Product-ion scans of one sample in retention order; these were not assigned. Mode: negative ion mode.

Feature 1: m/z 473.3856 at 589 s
# Peak m/z	Height
458.3614	214
473.3849	1000

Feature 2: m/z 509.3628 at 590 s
# Peak m/z	Height
509.2646	1000

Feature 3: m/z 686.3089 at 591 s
# Peak m/z	Height
312.2906	1000
313.2964	265
391.0218	181
496.2749	199
641.5763	841
642.5740	270

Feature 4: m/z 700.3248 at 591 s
# Peak m/z	Height
264.9930	51
284.9960	56
305.0048	49
312.2912	1000
313.2935	147
426.2798	56
456.2669	77
476.2687	73
476.2767	80
477.2762	64
496.2810	122
516.2889	141
540.2775	56
641.5701	208
642.5726	70

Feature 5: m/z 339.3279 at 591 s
# Peak m/z	Height
339.3286	1000

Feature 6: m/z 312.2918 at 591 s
# Peak m/z	Height
252.0661	1000

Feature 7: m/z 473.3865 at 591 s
# Peak m/z	Height
473.3873	1000

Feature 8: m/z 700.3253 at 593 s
# Peak m/z	Height
305.0047	137
312.2917	1000
313.2941	195
456.2695	132
457.2759	64
476.2751	228
496.2831	137
516.2854	170
517.2883	97
540.2587	31
540.2737	33
560.2740	41
641.5732	236
642.5794	50

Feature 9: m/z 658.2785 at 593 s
# Peak m/z	Height
126.9066	263
284.2616	1000
312.2894	561
313.2928	358
424.2926	277

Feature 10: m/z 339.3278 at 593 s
# Peak m/z	Height
339.3275	1000

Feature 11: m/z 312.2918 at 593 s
# Peak m/z	Height
266.2867	1000

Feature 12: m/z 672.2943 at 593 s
# Peak m/z	Height
284.2564	1000
330.2763	315
448.2480	423

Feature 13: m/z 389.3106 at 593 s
# Peak m/z	Height
329.2895	1000
330.2922	655

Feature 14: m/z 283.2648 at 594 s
# Peak m/z	Height
283.2647	1000

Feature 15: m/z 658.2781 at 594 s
# Peak m/z	Height
284.2636	1000
312.2878	812
517.1280	773

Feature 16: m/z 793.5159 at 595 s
# Peak m/z	Height
793.5147	1000

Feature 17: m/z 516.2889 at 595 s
# Peak m/z	Height
177.0513	1000

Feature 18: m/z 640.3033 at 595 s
# Peak m/z	Height
161.1010	1000
312.2920	583
313.2929	583

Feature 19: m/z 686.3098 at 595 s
# Peak m/z	Height
264.9913	102
312.2909	1000
313.2974	273
497.2779	107
516.2880	166
517.2902	168
540.2675	93
547.0710	149
641.5732	571

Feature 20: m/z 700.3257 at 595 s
# Peak m/z	Height
312.2920	1000
312.3201	31
313.2944	177
314.2974	31
426.2806	48
456.2719	103
476.2799	100
496.2633	31
496.2857	127
516.2900	129
517.2946	41
540.2706	50
641.5759	135
642.5793	48

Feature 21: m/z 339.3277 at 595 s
# Peak m/z	Height
339.3258	1000

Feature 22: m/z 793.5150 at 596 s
# Peak m/z	Height
448.9002	7
793.5152	1000

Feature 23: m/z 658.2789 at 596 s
# Peak m/z	Height
284.2642	889
312.2905	1000
611.3314	833

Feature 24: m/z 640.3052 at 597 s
# Peak m/z	Height
161.1013	1000
283.2668	272

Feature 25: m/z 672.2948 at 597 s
# Peak m/z	Height
282.2813	278
284.2626	1000
285.2646	314
448.2484	157
449.2502	214
468.2528	238

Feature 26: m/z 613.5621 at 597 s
# Peak m/z	Height
283.2645	1000
284.2690	182

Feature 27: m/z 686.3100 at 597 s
# Peak m/z	Height
126.9046	94
305.0057	116
312.2915	1000
313.2958	249
476.2805	173
477.2875	129
496.2806	125
516.2870	172
540.2775	79
641.5724	183
642.5773	122

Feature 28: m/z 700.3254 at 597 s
# Peak m/z	Height
264.9938	31
305.0051	39
312.2919	1000
313.2960	143
456.2722	51
476.2739	121
477.2785	35
496.2813	89
516.2885	108
517.2919	34
540.2699	40
641.5783	97

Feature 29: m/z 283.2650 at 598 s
# Peak m/z	Height
218.0528	8
283.2649	1000

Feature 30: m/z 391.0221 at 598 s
# Peak m/z	Height
329.2856	1000

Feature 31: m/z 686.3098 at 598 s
# Peak m/z	Height
312.2206	51
312.2923	1000
313.2961	98
436.2617	97
456.2754	94
476.2736	116
496.2836	96
516.2899	180
518.2844	56
641.5715	248
642.5737	85

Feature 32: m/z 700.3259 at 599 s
# Peak m/z	Height
305.0034	131
312.2928	1000
313.2964	200
314.2983	41
405.0387	33
426.2792	54
456.2679	138
457.2777	35
476.2764	202
477.2798	35
496.2855	185
497.2879	58
516.2910	114
540.2693	40
580.2809	34
641.5747	184
642.5759	50

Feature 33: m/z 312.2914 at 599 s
# Peak m/z	Height
262.2551	1000

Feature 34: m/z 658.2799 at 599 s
# Peak m/z	Height
313.2917	1000

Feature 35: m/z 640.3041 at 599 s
# Peak m/z	Height
126.9060	648
161.1009	580
312.2945	1000
313.2931	659
423.1395	545

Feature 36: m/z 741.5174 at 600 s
# Peak m/z	Height
741.5156	1000

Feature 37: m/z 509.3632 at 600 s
# Peak m/z	Height
509.2653	1000

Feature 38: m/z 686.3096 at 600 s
# Peak m/z	Height
126.9036	78
305.0008	89
312.2935	1000
313.2969	255
456.2685	76
476.2780	138
496.2853	130
508.8289	91
516.2822	173
641.5796	257
642.5743	132
642.5861	115

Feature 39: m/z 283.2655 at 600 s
# Peak m/z	Height
283.2649	1000

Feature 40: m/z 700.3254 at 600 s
# Peak m/z	Height
305.0037	49
312.2919	1000
313.2950	228
314.2957	31
436.2616	39
456.2699	85
476.2768	190
477.2833	35
496.2844	129
516.2901	218
517.2944	44
540.2736	77
560.2822	55
641.5736	151
642.5671	68

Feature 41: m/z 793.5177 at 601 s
# Peak m/z	Height
791.5023	21
793.5153	1000

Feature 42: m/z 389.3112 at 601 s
# Peak m/z	Height
329.2889	1000

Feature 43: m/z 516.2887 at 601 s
# Peak m/z	Height
289.1039	1000

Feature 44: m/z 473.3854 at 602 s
# Peak m/z	Height
473.3853	1000

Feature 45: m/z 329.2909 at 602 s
# Peak m/z	Height
283.2650	140
311.2794	139
313.2582	106
314.2641	35
329.2889	1000

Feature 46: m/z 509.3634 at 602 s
# Peak m/z	Height
101.0238	882
126.9027	1000

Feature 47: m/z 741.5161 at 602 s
# Peak m/z	Height
741.5179	1000

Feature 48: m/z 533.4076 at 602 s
# Peak m/z	Height
126.9058	55
473.0591	41
473.3878	1000
474.3880	355
475.3775	31

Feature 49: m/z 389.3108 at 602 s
# Peak m/z	Height
329.2881	1000

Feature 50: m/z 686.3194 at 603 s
# Peak m/z	Height
312.2916	1000
352.3271	203
391.0218	165
456.2734	264
457.2726	234
476.2764	351
516.2849	195
641.5729	944
642.5801	303

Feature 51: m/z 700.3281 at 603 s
# Peak m/z	Height
304.9969	49
312.2914	1000
313.2949	258
314.3017	48
436.2608	61
456.2707	179
457.2786	38
476.2765	115
477.2820	91
496.2826	169
497.2846	63
516.2888	146
517.2958	50
552.0088	38
560.2864	48
641.5745	219
642.5734	96

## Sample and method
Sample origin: Asparagopsis taxiformis
Mass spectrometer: Bruker timsTOF
Sampling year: 2023
Time: Spring
Material: gametophyte thalli
Sample: site: Bat galim; month: 4
Study: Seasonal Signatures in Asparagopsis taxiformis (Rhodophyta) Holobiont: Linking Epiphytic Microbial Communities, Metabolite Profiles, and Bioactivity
